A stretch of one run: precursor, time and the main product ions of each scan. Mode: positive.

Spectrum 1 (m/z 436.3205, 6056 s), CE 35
{391.3171, 100}

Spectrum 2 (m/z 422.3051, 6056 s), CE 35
{391.2985, 100}

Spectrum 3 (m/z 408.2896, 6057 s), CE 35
{281.2879, 4} {322.2083, 5} {348.2665, 9} {349.3312, 16} {352.3721, 5} {362.3413, 6} {364.3954, 5} {365.3394, 7} {366.3994, 4} {377.3798, 24} {380.3560, 7} {389.4009, 21} {390.3737, 100} {391.2652, 43}

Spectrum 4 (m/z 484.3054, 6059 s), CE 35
{275.2375, 12} {284.3114, 5} {304.2745, 6} {385.4094, 5} {423.4948, 7} {452.4297, 6} {465.7650, 35} {466.3908, 100} {467.4036, 4}

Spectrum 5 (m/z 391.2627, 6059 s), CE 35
{159.0131, 34} {161.1544, 26} {173.1177, 15} {183.1779, 16} {197.1411, 17} {201.1406, 18} {211.1334, 18} {213.0815, 10} {225.1605, 43} {226.1933, 14} {229.1195, 100} {230.1161, 23} {231.1516, 18} {257.1580, 20} {281.1205, 67} {282.1423, 21} {283.1889, 57} {284.2648, 20} {297.2365, 29} {298.1978, 13} {307.1698, 76} {308.1799, 32} {335.3156, 11} {345.2167, 13} {363.3064, 95} {364.2892, 62} {373.2920, 41} {374.4255, 20}

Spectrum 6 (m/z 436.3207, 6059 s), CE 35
{391.2964, 100}

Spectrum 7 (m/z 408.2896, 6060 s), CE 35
{377.2971, 17} {389.3571, 8} {391.3690, 100}

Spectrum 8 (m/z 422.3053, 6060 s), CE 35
{391.2705, 100}

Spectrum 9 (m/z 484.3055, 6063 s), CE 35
{275.2097, 25} {276.0743, 6} {283.2289, 6} {284.2715, 9} {358.3242, 6} {466.3350, 100}

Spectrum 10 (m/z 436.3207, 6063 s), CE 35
{391.3349, 100}

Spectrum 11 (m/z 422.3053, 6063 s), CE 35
{391.2912, 100}

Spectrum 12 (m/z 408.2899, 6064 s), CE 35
{183.0761, 6} {195.1063, 5} {197.0491, 4} {211.2186, 5} {213.2021, 5} {225.2094, 4} {247.2235, 5} {276.1262, 4} {281.1624, 4} {284.1793, 5} {295.1823, 5} {301.2606, 8} {308.3197, 4} {350.3479, 6} {351.3970, 18} {362.2767, 16} {372.0950, 6} {376.2315, 4} {377.3296, 29} {380.4675, 6} {389.3378, 25} {390.3914, 100} {391.2605, 18}

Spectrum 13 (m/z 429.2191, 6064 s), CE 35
{177.0377, 6} {185.1639, 35} {185.9692, 21} {198.2541, 6} {203.0835, 19} {204.0677, 10} {271.7343, 6} {285.9082, 7} {295.3433, 6} {297.0572, 9} {297.8929, 10} {299.2598, 15} {300.2929, 5} {315.1664, 20} {316.1342, 20} {317.2022, 16} {325.3782, 6} {331.1307, 9} {340.9351, 48} {355.3144, 7} {358.7687, 8} {369.3038, 6} {382.1833, 5} {384.7225, 7} {393.3313, 11} {396.6710, 5} {410.3124, 57} {411.3282, 100}

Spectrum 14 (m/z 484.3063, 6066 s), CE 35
{239.2330, 5} {275.2227, 15} {276.2223, 5} {283.0995, 29} {284.2668, 11} {424.4350, 6} {425.2339, 4} {426.3666, 6} {438.4195, 5} {441.3759, 6} {442.2717, 6} {442.9098, 4} {454.5300, 5} {466.4238, 100}

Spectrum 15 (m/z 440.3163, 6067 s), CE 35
{409.2805, 100}

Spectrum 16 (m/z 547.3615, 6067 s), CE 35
{221.1866, 6} {233.0096, 7} {285.3502, 5} {309.3683, 7} {311.1481, 5} {327.2389, 8} {342.2277, 5} {343.2074, 5} {359.3238, 7} {380.9803, 7} {407.3723, 8} {445.5362, 5} {449.3325, 6} {459.6845, 6} {463.6595, 5} {473.4105, 7} {485.4861, 5} {487.5153, 16} {488.4454, 13} {489.4438, 25} {501.4024, 10} {503.6727, 7} {504.6537, 6} {511.5497, 22} {513.5314, 5} {518.5689, 10} {528.4845, 44} {529.4335, 100}

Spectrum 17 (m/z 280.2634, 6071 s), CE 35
{149.1693, 4} {165.0771, 5} {245.2228, 56} {263.1980, 100}

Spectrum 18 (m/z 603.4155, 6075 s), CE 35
{202.0428, 9} {285.9745, 14} {309.1788, 6} {327.3296, 7} {345.3604, 30} {346.1436, 11} {351.3397, 6} {403.3582, 11} {404.1543, 6} {409.4500, 11} {413.3175, 8} {427.3806, 7} {429.1953, 6} {448.3932, 7} {449.3945, 7} {471.5204, 6} {477.3304, 8} {489.9998, 6} {498.6022, 6} {515.4779, 8} {525.7983, 7} {539.5049, 9} {557.4693, 9} {567.7310, 10} {575.0667, 6} {584.5102, 49} {585.5219, 100} {586.5967, 22}

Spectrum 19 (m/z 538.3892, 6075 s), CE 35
{281.3029, 100} {299.2717, 33} {519.5068, 9} {520.5181, 24}

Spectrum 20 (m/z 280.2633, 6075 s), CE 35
{149.1331, 4} {245.2958, 53} {263.1835, 100}

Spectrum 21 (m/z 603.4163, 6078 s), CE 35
{310.1431, 5} {361.2828, 4} {374.3149, 7} {375.4192, 5} {408.6777, 6} {409.2858, 95} {417.3115, 5} {421.4234, 4} {427.2130, 5} {435.1222, 4} {451.3709, 13} {466.0715, 5} {471.1210, 6} {501.4339, 5} {513.5731, 5} {515.4675, 9} {528.6727, 4} {543.5834, 9} {544.8697, 8} {545.6214, 8} {557.4257, 12} {567.1873, 9} {567.9963, 9} {570.1007, 5} {571.5268, 6} {584.7368, 46} {585.5294, 100} {586.4717, 18}

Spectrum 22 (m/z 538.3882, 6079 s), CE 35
{282.3275, 100} {299.2895, 68} {336.4181, 8} {368.8849, 5} {373.3099, 6} {379.1318, 14} {380.4617, 6} {385.3037, 6} {403.3243, 5} {406.4575, 6} {423.1382, 6} {425.5121, 4} {436.3974, 5} {477.7211, 6} {478.4621, 5} {479.4588, 7} {481.4821, 5} {492.5659, 9} {494.5161, 6} {495.5312, 8} {519.3357, 36} {520.5432, 59} {521.4211, 18} {529.4580, 5}

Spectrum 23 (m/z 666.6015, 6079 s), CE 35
{292.9767, 8} {319.7687, 12} {336.1460, 6} {371.0398, 30} {378.2383, 8} {379.2269, 8} {386.9434, 17} {413.2661, 19} {416.3521, 7} {422.5200, 31} {446.1964, 30} {467.1376, 9} {471.2296, 12} {480.5861, 14} {495.0882, 6} {496.5294, 11} {498.4617, 12} {536.7361, 6} {551.6071, 7} {568.6850, 16} {570.3744, 20} {605.7645, 18} {608.5269, 9} {610.5162, 78} {639.0451, 40} {648.5891, 100} {649.7341, 98} {650.4965, 8}

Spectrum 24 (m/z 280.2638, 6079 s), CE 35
{184.2236, 4} {245.2975, 54} {263.2511, 100} {265.0534, 5}

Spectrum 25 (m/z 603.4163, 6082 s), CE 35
{220.2005, 6} {286.3103, 6} {328.2249, 11} {345.3420, 81} {372.4449, 6} {391.3450, 8} {405.3179, 7} {419.2941, 6} {421.4621, 7} {425.3702, 9} {429.3140, 6} {439.4072, 9} {449.4131, 6} {451.3696, 91} {468.4025, 6} {469.4426, 30} {477.3367, 16} {515.7816, 7} {545.5339, 10} {553.6668, 6} {557.5509, 7} {558.5801, 7} {567.6237, 8} {568.6197, 14} {575.5427, 6} {584.5049, 30} {585.5389, 100} {586.5864, 14}

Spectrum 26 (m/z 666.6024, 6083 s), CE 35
{247.1040, 7} {348.3735, 8} {371.3637, 14} {425.1077, 20} {456.3542, 11} {465.4316, 7} {475.1721, 17} {478.3420, 11} {492.3751, 14} {520.6530, 6} {525.5757, 7} {534.2423, 12} {547.7691, 18} {554.6696, 8} {571.6259, 13} {578.5466, 16} {579.6972, 9} {592.3251, 11} {596.4714, 7} {607.7938, 10} {610.4243, 22} {618.7567, 5} {624.7427, 6} {625.6740, 19} {647.5944, 30} {648.6219, 100} {649.7945, 66} {651.8023, 7}

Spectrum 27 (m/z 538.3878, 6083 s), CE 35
{169.0807, 4} {188.8702, 4} {268.0834, 5} {269.2643, 4} {277.3471, 12} {299.3203, 76} {331.3378, 4} {335.3250, 4} {337.1323, 5} {351.3824, 13} {373.3960, 8} {379.2843, 5} {392.3903, 5} {394.2647, 5} {410.3712, 7} {411.3907, 7} {414.1589, 5} {442.3362, 5} {468.4910, 4} {474.8191, 9} {479.6970, 5} {492.2856, 12} {494.4260, 15} {495.6590, 19} {503.2068, 10} {511.3129, 14} {520.5766, 100} {521.4258, 13}

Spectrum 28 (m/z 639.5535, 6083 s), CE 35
{249.1273, 5} {308.0601, 4} {369.3649, 8} {370.7770, 5} {371.3817, 23} {373.3029, 6} {389.2523, 43} {406.2727, 7} {406.9033, 8} {430.1038, 5} {579.2687, 14} {582.7485, 5} {583.4257, 7} {593.6485, 5} {611.5898, 41} {620.7892, 48} {621.6360, 100}

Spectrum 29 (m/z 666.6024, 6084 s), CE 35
{225.0471, 15} {231.1803, 12} {279.2428, 30} {311.6748, 13} {404.1847, 13} {415.2963, 20} {437.3548, 12} {471.4830, 11} {489.4940, 14} {507.4489, 16} {525.5317, 20} {526.5684, 18} {535.4651, 12} {541.4288, 19} {555.6675, 18} {565.2347, 14} {599.5183, 11} {605.4062, 11} {607.4142, 28} {608.9678, 31} {609.6109, 11} {621.9714, 12} {624.6813, 20} {625.6155, 38} {639.4545, 54} {643.2997, 19} {649.4615, 100} {650.1780, 37}

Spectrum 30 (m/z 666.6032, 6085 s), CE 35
{215.1276, 8} {231.2224, 15} {251.3127, 8} {319.3116, 13} {334.4039, 8} {336.3516, 9} {340.2695, 9} {352.3759, 9} {358.7549, 11} {397.4243, 8} {418.9391, 13} {461.4636, 11} {501.4217, 10} {525.4956, 15} {538.3887, 22} {554.6431, 10} {567.5948, 15} {583.5163, 15} {593.3752, 9} {605.8845, 10} {611.8392, 8} {624.3674, 10} {626.3051, 15} {630.7252, 10} {634.6274, 25} {647.8111, 100} {648.6868, 89} {649.5226, 19}

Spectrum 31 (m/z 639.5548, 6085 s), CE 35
{369.4219, 12} {371.2728, 16} {389.4309, 19} {406.8984, 27} {428.2817, 4} {430.0051, 4} {582.6800, 6} {583.5475, 9} {607.2856, 4} {611.7042, 30} {620.5941, 31} {621.5797, 100}

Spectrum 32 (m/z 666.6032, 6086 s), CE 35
{237.2450, 18} {317.1636, 13} {324.7742, 17} {337.2039, 10} {373.2734, 9} {382.6642, 12} {415.2156, 13} {423.6541, 29} {458.0321, 10} {492.4855, 12} {525.5756, 15} {539.4885, 17} {547.5602, 17} {583.6402, 11} {599.1958, 24} {609.7587, 15} {612.9834, 12} {621.3743, 27} {621.9938, 14} {623.5538, 21} {625.4713, 54} {626.8723, 14} {631.1972, 13} {632.8806, 11} {642.7866, 30} {648.3229, 21} {649.3922, 100} {650.4622, 81}

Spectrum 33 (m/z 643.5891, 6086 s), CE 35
{282.2451, 18} {367.2428, 10} {372.3028, 12} {392.3564, 14} {393.7751, 9} {413.2248, 10} {415.3363, 22} {433.2734, 9} {473.1293, 11} {490.9988, 10} {498.4556, 50} {499.3889, 16} {512.8864, 10} {526.5313, 14} {545.5469, 11} {555.3422, 12} {566.5549, 11} {569.1600, 9} {583.3453, 13} {585.4317, 17} {587.6044, 10} {596.7656, 45} {611.3647, 13} {613.9615, 9} {615.2557, 25} {624.6823, 65} {625.5185, 100} {626.5117, 29}

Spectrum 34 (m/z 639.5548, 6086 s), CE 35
{369.2722, 10} {371.4173, 22} {372.4018, 6} {373.3052, 5} {387.1913, 5} {389.3347, 48} {390.3895, 8} {406.3407, 5} {406.9495, 25} {408.0463, 7} {611.5380, 28} {612.6535, 9} {621.5846, 100} {622.6022, 34}

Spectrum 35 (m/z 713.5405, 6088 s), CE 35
{385.3909, 20} {401.3519, 9} {582.6539, 6} {584.6854, 12} {613.5630, 100} {614.5802, 32} {629.4960, 20} {630.6403, 9}

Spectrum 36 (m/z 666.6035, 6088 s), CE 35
{295.0436, 9} {305.0922, 8} {307.3627, 11} {337.3456, 8} {407.1187, 15} {454.8499, 11} {464.5041, 7} {483.5641, 31} {502.2958, 11} {511.2041, 12} {526.6967, 9} {554.9373, 9} {555.5626, 7} {565.5783, 8} {567.4774, 7} {596.2783, 7} {607.7021, 8} {609.5335, 8} {612.1266, 8} {621.3875, 12} {623.5519, 17} {624.4731, 13} {625.4513, 15} {626.6939, 14} {635.7496, 11} {639.1027, 7} {649.0948, 100} {650.1989, 54}

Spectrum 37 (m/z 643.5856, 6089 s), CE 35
{282.3546, 24} {309.1415, 13} {311.1214, 13} {373.2438, 17} {391.3106, 22} {408.1025, 11} {415.3348, 23} {425.4709, 12} {435.0184, 15} {487.5355, 13} {498.4836, 28} {529.5603, 16} {545.6274, 13} {555.3526, 28} {569.3837, 13} {582.5944, 11} {583.4716, 31} {585.5098, 17} {596.6115, 57} {597.4935, 13} {598.5329, 11} {611.1822, 20} {614.7277, 36} {615.6028, 13} {616.5666, 13} {624.7228, 54} {625.6274, 100} {626.6116, 19}

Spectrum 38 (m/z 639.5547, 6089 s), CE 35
{205.0813, 6} {249.3047, 6} {311.3744, 4} {369.3940, 19} {371.3690, 33} {373.1995, 7} {386.6623, 8} {387.6512, 6} {389.3177, 48} {406.8875, 29} {411.8293, 5} {429.8980, 7} {602.3303, 4} {607.4542, 6} {611.6042, 27} {620.7197, 80} {621.6338, 100}

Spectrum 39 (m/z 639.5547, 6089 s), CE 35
{205.0590, 5} {282.3277, 20} {369.3404, 13} {370.7507, 7} {371.4111, 17} {373.3873, 4} {387.2546, 13} {389.2805, 55} {390.2671, 12} {406.1553, 5} {406.9180, 34} {408.0912, 4} {430.0081, 5} {594.7411, 23} {611.5990, 24} {612.6008, 6} {621.5739, 100} {622.5803, 44}

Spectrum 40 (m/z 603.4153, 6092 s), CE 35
{286.1725, 10} {328.3543, 7} {344.2366, 5} {345.3088, 56} {346.3562, 12} {372.3689, 5} {408.6876, 10} {409.3475, 54} {410.3630, 19} {421.3052, 9} {434.4976, 4} {439.3781, 7} {450.7332, 6} {451.3900, 59} {452.4521, 21} {468.5403, 5} {469.5052, 13} {470.4023, 4} {477.4479, 12} {520.4516, 8} {526.6147, 5} {540.5335, 5} {543.5174, 5} {561.4985, 5} {567.6529, 7} {568.6172, 8} {585.4888, 100} {586.4937, 44}

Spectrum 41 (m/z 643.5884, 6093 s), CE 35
{321.0988, 12} {343.7686, 10} {389.3547, 21} {391.1620, 9} {408.8232, 23} {415.4507, 10} {441.3782, 13} {449.4184, 9} {471.3513, 13} {491.1622, 10} {539.4885, 10} {544.8358, 13} {547.4599, 11} {551.6651, 9} {555.5960, 12} {569.0771, 18} {584.0202, 10} {584.6791, 11} {585.6282, 22} {596.6330, 17} {597.4270, 10} {607.3495, 14} {613.1309, 14} {614.6033, 15} {615.6009, 27} {624.8908, 100} {625.6064, 64} {626.2473, 12}

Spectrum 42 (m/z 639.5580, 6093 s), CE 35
{249.2981, 4} {369.2657, 13} {370.2396, 5} {371.2844, 23} {372.3349, 6} {387.3406, 11} {388.6984, 13} {389.3226, 47} {390.2255, 11} {391.0609, 4} {406.2650, 4} {406.9949, 37} {429.8737, 7} {593.8454, 5} {594.7835, 5} {611.5359, 23} {612.6241, 9} {621.6146, 100} {622.6075, 48}

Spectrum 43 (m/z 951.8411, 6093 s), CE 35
{431.1650, 30} {449.2197, 12} {517.2476, 7} {681.4542, 6} {695.9101, 4} {697.6041, 9} {701.4849, 24} {821.7697, 5} {891.6700, 8} {905.6572, 5} {915.6224, 10} {927.6145, 6} {932.8198, 11} {933.7878, 12} {934.9021, 33} {935.9988, 100}

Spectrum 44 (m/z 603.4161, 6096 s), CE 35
{345.2971, 23} {409.3220, 100} {410.3831, 11} {451.3726, 18} {452.3911, 7} {557.6492, 4} {568.6453, 4} {585.4445, 89} {586.5433, 19}

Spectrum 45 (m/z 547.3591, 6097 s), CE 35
{197.2449, 10} {281.1641, 21} {331.2076, 12} {335.2103, 9} {359.4355, 16} {362.7542, 10} {365.6505, 9} {368.2358, 14} {377.4275, 16} {417.1106, 40} {419.2596, 12} {447.1503, 17} {473.3582, 12} {485.5461, 10} {487.3990, 11} {488.9306, 18} {500.5397, 11} {501.4496, 19} {503.4995, 21} {505.4037, 11} {510.5788, 11} {513.3950, 9} {515.7369, 13} {517.2970, 15} {518.5674, 30} {519.5919, 19} {528.5002, 66} {529.4818, 100}

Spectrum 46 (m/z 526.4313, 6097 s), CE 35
{183.1434, 15} {211.9548, 15} {254.1948, 16} {327.0616, 67} {356.0262, 47} {373.2539, 16} {382.7591, 30} {386.3663, 18} {388.3469, 22} {394.2845, 21} {427.4199, 56} {441.3080, 19} {442.4485, 14} {443.4597, 37} {451.9002, 43} {453.7907, 19} {459.7183, 15} {468.5318, 26} {469.3781, 15} {480.4401, 15} {482.5557, 33} {489.5200, 15} {490.3486, 45} {494.3730, 24} {498.4438, 100} {507.7254, 64} {508.5029, 95} {509.5212, 48}

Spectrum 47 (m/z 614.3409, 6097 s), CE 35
{283.2974, 17} {307.2742, 13} {321.2208, 8} {327.2089, 15} {353.1960, 8} {363.6804, 8} {383.2074, 7} {436.5091, 11} {445.2180, 12} {455.7237, 8} {500.6531, 8} {513.6697, 21} {524.7107, 9} {530.4354, 8} {540.6957, 9} {553.3226, 29} {555.2809, 17} {564.5238, 8} {567.3059, 10} {568.4981, 10} {569.5104, 8} {570.6247, 12} {577.6124, 22} {585.2799, 9} {586.4929, 10} {595.4333, 100} {596.5292, 49} {597.4407, 9}

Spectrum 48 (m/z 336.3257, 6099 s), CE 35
{240.2729, 5} {301.2862, 45} {319.2449, 100}

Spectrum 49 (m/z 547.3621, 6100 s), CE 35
{271.1544, 9} {275.2573, 10} {283.0629, 20} {327.3802, 10} {329.0567, 9} {363.3055, 9} {380.9135, 10} {417.2902, 14} {429.4392, 11} {445.4034, 12} {459.2407, 24} {473.3892, 14} {485.1066, 10} {485.8223, 10} {487.4792, 35} {488.4776, 24} {489.4769, 26} {501.6063, 10} {502.8566, 9} {503.5526, 22} {511.5275, 18} {515.6974, 15} {517.5288, 11} {518.6923, 37} {519.5583, 18} {528.6915, 50} {529.4887, 100} {530.3995, 14}

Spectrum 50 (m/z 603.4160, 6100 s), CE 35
{205.1760, 4} {286.3006, 7} {312.3683, 4} {345.3057, 14} {346.3387, 6} {374.2690, 4} {409.3277, 69} {425.2496, 6} {429.4210, 5} {433.2025, 5} {447.4062, 5} {451.3741, 15} {452.3911, 4} {477.5855, 9} {526.4669, 4} {541.5766, 5} {557.5779, 5} {568.5483, 8} {585.4764, 100} {586.5378, 25}

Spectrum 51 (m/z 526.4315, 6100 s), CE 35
{154.0420, 9} {255.9807, 9} {277.2762, 13} {296.2206, 10} {308.3282, 10} {327.2178, 53} {344.2421, 8} {351.3274, 9} {357.3518, 11} {361.3348, 11} {383.4191, 10} {394.3809, 14} {396.1260, 12} {425.6636, 11} {426.3881, 11} {427.5156, 19} {438.3503, 12} {443.4947, 17} {455.4599, 14} {480.6722, 9} {482.7507, 9} {484.0024, 11} {495.2741, 12} {496.2692, 16} {498.4236, 46} {507.3813, 23} {508.5494, 100} {509.4324, 14}

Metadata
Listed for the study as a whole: Petroselinum crispum, blank sample
Acquired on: LTQ-FT (Thermo Fisher Scientific)
This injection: tissue: root; treatment: cultivation shelf grown; cultivar: Paramount; organism: Petroselinum crispum
Project: LC-MS analysis of parsley
